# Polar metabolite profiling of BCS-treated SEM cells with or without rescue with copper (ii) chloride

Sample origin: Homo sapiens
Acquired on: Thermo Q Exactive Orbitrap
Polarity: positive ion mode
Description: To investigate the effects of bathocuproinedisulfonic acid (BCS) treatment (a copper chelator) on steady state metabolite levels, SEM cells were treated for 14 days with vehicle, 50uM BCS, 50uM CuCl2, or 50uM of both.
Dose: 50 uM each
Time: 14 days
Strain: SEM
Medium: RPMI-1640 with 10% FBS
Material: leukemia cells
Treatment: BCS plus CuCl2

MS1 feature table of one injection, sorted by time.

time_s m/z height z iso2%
639 139.087 1.4e5 - -
639 228.050 1.4e5 - -
639 90.055 1.4e5 - -
639 230.077 1.4e5 - -
639 302.070 1.3e5 - -
639 301.052 1.2e5 - -
639 100.039 9.8e4 - -
639 380.047 9.1e4 - -
639 399.047 8.8e4 - -
639 264.055 8.6e4 - -
639 527.158 8.4e4 - -
639 299.086 8.1e4 - -
639 233.027 8.0e4 - -
639 160.060 7.9e4 - -
639 522.202 7.5e4 - -
639 286.053 7.4e4 - -
639 119.090 7.3e4 - -
639 297.003 7.3e4 - -
639 383.102 7.1e4 - -
639 319.160 6.7e4 - -
639 286.248 6.3e4 - -
640 234.077 8.3e5 1 25
640 104.071 6.8e5 - -
640 290.145 4.2e5 - -
640 163.071 3.4e5 - -
640 248.087 3.2e5 - -
640 317.047 2.8e5 - -
640 184.066 2.6e5 - -
640 307.026 2.5e5 - -
640 391.101 2.4e5 - -
640 231.011 2.2e5 - -
640 223.056 2.1e5 - -
640 174.040 1.9e5 - -
640 383.115 1.9e5 - -
640 385.002 1.8e5 - -
640 150.998 1.7e5 - -
640 113.035 1.5e5 - -
640 189.051 1.2e5 - -
640 182.027 1.2e5 - -
640 266.087 1.2e5 - -
640 393.101 1.2e5 - -
640 184.085 9.8e4 - -
640 204.134 9.8e4 - -
640 222.982 9.8e4 - -
640 261.121 9.7e4 - -
640 355.062 9.6e4 - -
640 116.034 9.3e4 - -
640 386.145 9.1e4 - -
640 381.050 8.9e4 - -
640 219.026 8.6e4 - -
640 338.076 8.5e4 - -
640 180.050 8.4e4 - -
640 280.066 8.2e4 - -
640 306.029 7.9e4 - -
640 87.055 7.8e4 - -
640 190.082 7.7e4 - -
640 294.129 7.5e4 - -
640 330.008 7.5e4 - -
640 218.066 6.9e4 - -
640 269.027 6.4e4 - -
642 223.075 3.5e5 - -
642 208.045 2.1e5 - -
642 262.139 2.0e5 - -
642 245.026 2.0e5 - -
642 250.050 1.9e5 - -
642 475.094 1.7e5 - -
642 283.018 1.7e5 - -
642 431.078 1.5e5 - -
642 364.098 1.5e5 - -
642 243.026 1.3e5 - -
642 162.040 1.2e5 - -
642 339.102 7.7e4 - -
642 271.042 7.2e4 - -
642 390.103 6.3e4 - -
642 405.198 6.3e4 - -
643 230.027 8.6e5 - -
643 184.049 2.9e5 - -
643 184.067 2.0e5 - -
643 391.086 1.4e5 - -
643 198.097 1.3e5 - -
643 272.038 1.3e5 - -
643 246.001 1.3e5 - -
643 219.097 1.0e5 - -
643 419.079 1.0e5 - -
643 143.045 9.6e4 - -
643 403.012 7.1e4 - -
643 214.099 6.3e4 - -
645 304.161 1.9e5 - -
645 347.057 1.8e5 - -
645 449.089 6.7e4 - -
646 369.052 1.7e5 - -
646 337.061 9.2e4 - -
648 347.071 3.1e5 - -
648 178.993 1.7e5 - -
648 868.131 1.0e5 - -
648 222.040 8.4e4 - -
648 267.050 6.9e4 - -
650 273.072 1.2e5 - -
650 283.042 1.1e5 - -
651 447.066 8.0e4 - -
651 192.987 7.3e4 - -
651 391.960 7.0e4 - -
651 319.075 6.8e4 - -
653 171.005 1.6e5 - -
653 389.129 9.0e4 - -
653 359.058 6.2e4 - -
654 276.155 1.3e5 - -
657 340.086 1.9e5 - -
657 205.082 1.8e5 - -
657 393.102 7.5e4 - -
657 433.094 6.9e4 - -
659 249.060 3.9e5 - -
659 273.037 3.7e5 - -
659 318.092 2.8e5 - -
659 271.042 1.8e5 - -
659 313.029 1.6e5 - -
659 259.045 9.0e4 - -
659 329.097 8.1e4 - -
660 252.993 5.5e5 - -
660 181.008 3.7e5 - -
660 482.996 1.7e5 - -
660 125.071 1.6e5 - -
660 336.023 1.6e5 - -
660 307.076 1.2e5 - -
660 204.050 1.2e5 - -
660 268.967 1.1e5 - -
660 275.040 1.1e5 - -
660 412.961 7.6e4 - -
660 194.066 6.9e4 - -
660 200.041 6.5e4 - -
660 165.051 6.4e4 - -
660 184.062 6.2e4 - -
662 260.076 3.2e5 - -
662 276.071 2.4e5 - -
662 246.985 2.1e5 - -
662 319.063 1.9e5 - -
662 219.050 1.5e5 - -
662 335.058 1.2e5 - -
662 224.076 1.2e5 - -
662 431.100 1.1e5 - -
662 203.055 1.0e5 - -
662 408.005 7.9e4 - -
662 243.061 7.7e4 - -
662 201.051 7.7e4 - -
662 366.065 7.6e4 - -
663 228.050 7.3e5 1 -
663 136.062 6.4e5 - -
663 210.061 6.2e5 - -
663 226.056 2.6e5 - -
663 231.061 2.4e5 - -
663 274.056 2.3e5 - -
663 611.021 1.1e5 - -
663 426.990 1.0e5 - -
663 314.107 8.8e4 - -
663 330.102 8.5e4 - -
663 282.082 6.8e4 - -
665 291.082 6.2e5 1 -
665 589.042 4.7e5 1 -
665 191.066 2.1e5 - -
665 383.216 9.6e4 - -
665 169.097 8.4e4 - -
665 73.065 7.8e4 - -
665 279.082 6.9e4 - -
665 219.057 6.4e4 - -
665 146.118 6.3e4 - -
666 737.990 7.2e5 1 18
666 759.968 1.6e5 1 -
666 180.050 9.6e4 - -
666 184.082 9.4e4 - -
668 567.059 1.8e5 - -
668 97.029 1.3e5 - -
668 753.963 8.0e4 - -
668 139.050 7.2e4 - -
668 97.027 7.1e4 - -
669 104.107 2.5e5 - -
669 567.967 2.2e5 - -
669 194.085 1.6e5 - -
669 140.034 1.0e5 - -
669 912.000 9.8e4 - -
669 158.118 8.2e4 - -
669 428.074 7.6e4 - -
669 271.152 6.8e4 - -
669 533.999 6.8e4 - -
669 213.094 6.4e4 - -
671 589.008 7.2e5 1 20
671 547.000 2.6e5 1 -
671 545.951 1.4e5 - -
671 97.991 1.4e5 - -
671 586.974 1.2e5 - -
671 563.920 1.1e5 - -
671 611.972 7.0e4 - -
671 369.099 6.6e4 - -
672 551.953 3.8e5 - -
672 154.097 3.8e5 - -
672 560.922 3.4e5 1 -
672 348.069 3.1e5 - -
672 601.951 1.9e5 - -
672 139.018 1.4e5 - -
672 525.030 7.4e4 - -
672 212.087 7.2e4 - -
